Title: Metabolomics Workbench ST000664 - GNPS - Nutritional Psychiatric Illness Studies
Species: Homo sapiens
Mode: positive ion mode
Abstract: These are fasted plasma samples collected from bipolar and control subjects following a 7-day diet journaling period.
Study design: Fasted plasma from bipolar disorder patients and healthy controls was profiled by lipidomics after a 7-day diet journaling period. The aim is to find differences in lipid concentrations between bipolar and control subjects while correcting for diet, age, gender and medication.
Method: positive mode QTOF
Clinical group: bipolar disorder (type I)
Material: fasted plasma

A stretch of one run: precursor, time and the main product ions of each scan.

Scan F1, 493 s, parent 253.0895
59.0639 46, 116.9693 68, 134.9793 5
195.0380 100, 253.0928 10

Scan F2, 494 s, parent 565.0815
195.0379 22, 298.3455 7, 329.0061 12
371.0554 100, 550.6276 54, 565.0873 8

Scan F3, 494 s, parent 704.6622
59.0633 9, 184.0745 11, 185.0747 2
262.2460 3, 280.2649 1, 628.6140 5
686.5583 2, 704.6653 100

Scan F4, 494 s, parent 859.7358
184.0735 19, 801.6840 100, 859.7297 18

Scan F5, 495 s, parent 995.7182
184.0742 12, 801.6822 100, 995.7114 22

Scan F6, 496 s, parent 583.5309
116.9691 5, 195.0363 48, 299.2639 4
341.3005 10, 371.0529 38, 389.0622 25
565.0721 12, 565.5124 100

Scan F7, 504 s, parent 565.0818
195.0367 24, 329.0068 13, 371.0540 100
550.6279 10, 565.0828 10

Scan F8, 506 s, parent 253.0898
59.0630 43, 116.9684 66, 134.9785 5
195.0361 100, 253.0898 11

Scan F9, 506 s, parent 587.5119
59.0613 100, 195.0339 47, 314.2799 13
552.4965 93, 552.5287 35

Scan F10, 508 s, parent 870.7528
184.0722 22, 185.0807 5, 794.6664 4
810.6094 5, 811.5944 5, 812.6132 100
812.6832 12, 852.6969 5, 870.7410 61

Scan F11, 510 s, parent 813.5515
184.0732 100, 217.0175 36, 264.2700 4
619.5249 58, 633.6357 11, 795.6817 29
813.5538 27

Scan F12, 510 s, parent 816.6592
184.0732 100, 185.0763 27, 195.0361 9
798.6907 11, 814.0754 5

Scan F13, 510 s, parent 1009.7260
184.0733 11, 815.6971 100, 1009.7264 22

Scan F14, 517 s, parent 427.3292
86.0982 1, 118.9193 2, 136.9330 1
162.9471 11, 180.9568 2, 184.0764 1
195.0363 1, 217.0220 1, 222.0211 2
232.9891 2, 240.0369 2, 262.9912 2
264.2690 7, 295.2005 1, 324.3255 2
344.9876 3, 406.3405 2, 412.3247 1
418.3236 27, 427.3262 100

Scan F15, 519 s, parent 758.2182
147.0653 2, 184.0737 12, 207.0334 1
221.0852 3, 267.0013 1, 281.0519 13
295.1035 1, 299.0628 1, 326.9643 1
341.0196 6, 355.0696 5, 359.0258 1
415.0347 5, 429.0860 8, 475.0029 1
503.1085 11, 755.7703 1, 758.2177 100

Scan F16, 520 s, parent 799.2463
59.0621 9, 184.0730 10, 217.0186 38
411.0461 61, 587.0661 4, 605.0761 25
760.5747 3, 781.0928 3, 782.5562 3
799.2473 100

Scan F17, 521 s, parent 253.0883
59.0634 45, 116.9691 67, 134.9791 6
195.0369 100, 253.0906 11

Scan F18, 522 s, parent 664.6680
59.0631 10, 264.2694 2, 265.2781 1
266.2838 2, 278.2874 2, 279.2235 1
279.2850 2, 282.2882 1, 496.2665 2
551.3369 1, 552.3367 4, 606.6345 1
607.3787 1, 608.4001 1, 616.6334 2
628.6194 3, 629.5313 6, 629.5662 2
646.6411 18, 647.4811 1, 647.5372 2
647.5583 2, 664.6704 100

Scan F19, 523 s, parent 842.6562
116.9681 6, 184.0733 69, 185.0755 7
195.0360 100, 630.6201 8, 648.5573 4
648.6360 4, 784.5818 36

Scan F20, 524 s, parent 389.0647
116.9681 27, 195.0364 100, 371.0550 21
389.0630 7

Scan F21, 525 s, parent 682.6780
59.0630 22, 250.2512 2, 251.2584 5
264.2642 8, 265.2711 2, 282.2723 2
497.2620 6, 601.6170 11, 618.6190 6
619.6210 37, 637.6345 16, 647.5765 3
665.4647 8, 682.6774 100

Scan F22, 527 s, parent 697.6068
59.0633 24, 60.0590 1, 175.1542 2
193.1907 2, 243.2010 2, 264.2676 3
311.2105 2, 369.3531 21, 370.3328 2
370.3550 33, 559.4152 2, 580.5425 3
582.5450 7, 618.6185 9, 639.6246 4
680.5502 12, 697.6019 100

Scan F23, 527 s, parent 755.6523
59.0626 8, 454.3609 1, 611.8594 2
670.6007 3, 695.5042 12, 695.5308 4
755.6527 100

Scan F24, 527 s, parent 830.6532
184.0728 100, 185.0768 14, 195.0358 53
812.7092 5

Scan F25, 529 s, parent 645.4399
253.0888 1, 289.0951 1, 341.3081 3
342.3080 6, 343.3127 7, 344.3144 3
344.3383 1, 345.1620 1, 533.3214 1
589.3864 2, 609.5738 3, 610.5724 15
626.9899 1, 628.5742 1, 645.4391 100

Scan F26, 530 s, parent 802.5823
184.0724 88, 185.0766 13, 267.2673 9
341.3034 54, 359.3133 81, 427.2493 100
483.3865 22, 767.5438 6, 785.5567 16
802.5895 20

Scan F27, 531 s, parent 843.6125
59.0622 13, 184.0719 22, 195.0362 6
217.0178 66, 218.0215 18, 647.5541 8
648.5576 30, 649.5604 100, 723.5381 11
724.5272 4, 747.5095 5, 784.5737 4
785.5817 23

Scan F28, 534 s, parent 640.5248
339.2894 22, 341.3080 27, 355.3772 6
605.5458 100, 607.5606 34, 620.6039 6
621.6169 6, 622.6425 36, 623.5479 7

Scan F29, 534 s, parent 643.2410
341.3049 44, 342.3089 27, 607.5630 54
608.5664 100

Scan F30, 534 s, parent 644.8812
341.3051 13, 342.3087 24, 343.3116 17
607.5655 7, 608.5670 6, 609.5687 100

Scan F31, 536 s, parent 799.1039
184.0709 5, 217.0182 56, 411.0473 100
587.0467 5, 587.0682 6, 605.0721 35
799.1078 17

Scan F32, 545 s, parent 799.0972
217.0179 56, 411.0468 100, 587.0623 4
605.0715 36, 799.0999 19

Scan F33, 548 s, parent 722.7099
59.0632 11, 278.2874 1, 369.3516 7
607.5635 2, 646.6498 4, 664.6503 1
671.5763 1, 704.6884 1, 705.4855 1
705.5065 1, 722.7094 100

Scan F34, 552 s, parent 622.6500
254.2885 2, 264.2641 1, 268.3004 13
286.3086 4, 309.2845 1, 338.3475 1
354.3721 4, 369.3627 2, 604.6351 17
604.6737 1, 605.5826 4, 622.6447 100

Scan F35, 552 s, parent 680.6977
59.0629 13, 367.3356 10, 369.3491 33
383.3015 6, 495.2641 30, 551.2936 5
551.3260 22, 607.3881 28, 607.4070 12
621.0384 12, 645.5676 11, 662.6691 5
663.4498 100, 680.6948 97

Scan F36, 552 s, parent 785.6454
184.0735 50, 185.0747 4, 647.5410 4
725.5468 10, 726.5422 3, 785.6463 100

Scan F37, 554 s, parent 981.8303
59.0649 11, 184.0751 10, 429.3721 22
445.3599 10, 647.5679 9, 779.5900 10
786.5849 72, 787.5690 15, 787.5975 100
787.6436 72, 787.6793 28, 787.7169 10
837.6470 7, 838.6798 16, 896.7172 7
921.5684 7, 921.5941 25, 921.6412 7
923.6947 18, 978.6660 11

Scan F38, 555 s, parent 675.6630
360.3510 34, 640.6237 100, 675.6573 8

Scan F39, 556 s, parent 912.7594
575.4930 3, 589.4792 3, 591.4936 2
597.4894 2, 599.4982 12, 601.5157 9
613.4804 18, 615.4948 33, 617.5074 7
625.5193 1, 627.5386 2, 854.6741 2
854.7048 2, 877.7195 6, 877.7552 2
894.7058 2, 895.6777 2, 895.7357 24
912.7575 100

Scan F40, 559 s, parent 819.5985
116.9686 5, 195.0345 90, 337.2401 7
676.5772 5, 696.5695 16, 696.5966 8
699.5688 7, 757.5325 5, 759.5750 100
760.5941 27, 761.5851 28, 819.6062 87

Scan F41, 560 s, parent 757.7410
83.0863 3, 100.1133 30, 184.0726 3
337.2407 7, 338.2403 5, 398.2952 3
675.5862 60, 697.5757 24, 697.6095 4
698.5111 3, 757.7388 100

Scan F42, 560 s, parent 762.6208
184.0728 6, 463.3739 8, 465.3918 13
601.5156 10, 680.6178 100, 702.6022 6
762.6299 97

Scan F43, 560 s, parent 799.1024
217.0178 64, 411.0454 100, 587.0599 4
605.0726 38, 799.0983 17

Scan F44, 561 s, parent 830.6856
116.9679 2, 184.0738 13, 195.0360 20
599.4936 1, 647.4780 1, 771.4759 1
772.5781 1, 812.7456 1, 830.6915 100

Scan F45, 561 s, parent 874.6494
217.0176 43, 680.6157 100, 874.6418 99

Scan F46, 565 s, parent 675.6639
360.3521 18, 640.6256 100, 675.6603 7

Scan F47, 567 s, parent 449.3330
59.0637 100, 195.0392 5, 196.0378 10
254.1018 11, 388.9407 10, 431.0129 7
449.3379 100

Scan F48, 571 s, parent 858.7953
59.0623 7, 184.0747 5, 195.0382 5
415.3745 3, 545.4480 2, 547.4678 56
549.4901 8, 561.4481 4, 571.4582 2
575.4938 8, 575.5257 3, 599.4980 9
601.5187 5, 613.4702 4, 763.4999 6
775.5550 3, 782.7582 3, 793.5516 6
799.5485 3, 841.6835 9, 841.7119 5
858.7956 100

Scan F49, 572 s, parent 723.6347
59.0641 7, 59.0735 1, 133.0913 1
323.2187 1, 323.2294 2, 323.2370 2
335.2198 1, 337.2669 2, 341.2428 1
425.4083 4, 426.4074 3, 663.4393 1
663.4933 5, 663.5205 7, 664.4485 2
687.5598 2, 688.6133 8, 688.6506 4
706.5273 2, 723.6309 100

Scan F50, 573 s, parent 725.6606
59.0632 13, 100.1129 3, 362.2775 1
379.2516 1, 480.4110 2, 542.4793 4
666.4700 2, 666.4970 4, 707.7039 3
723.3198 1, 725.6582 100

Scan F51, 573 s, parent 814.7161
184.0731 26, 185.0762 5, 243.2103 4
261.2219 10, 337.2729 8, 515.4100 8
517.4219 87, 519.4376 100, 521.4570 25
543.4399 18, 545.4542 8, 569.4569 9
571.4719 13, 573.4883 23, 597.4853 60
599.5037 45, 601.5189 11, 603.5256 5
779.6417 4, 796.7520 4, 797.6642 61
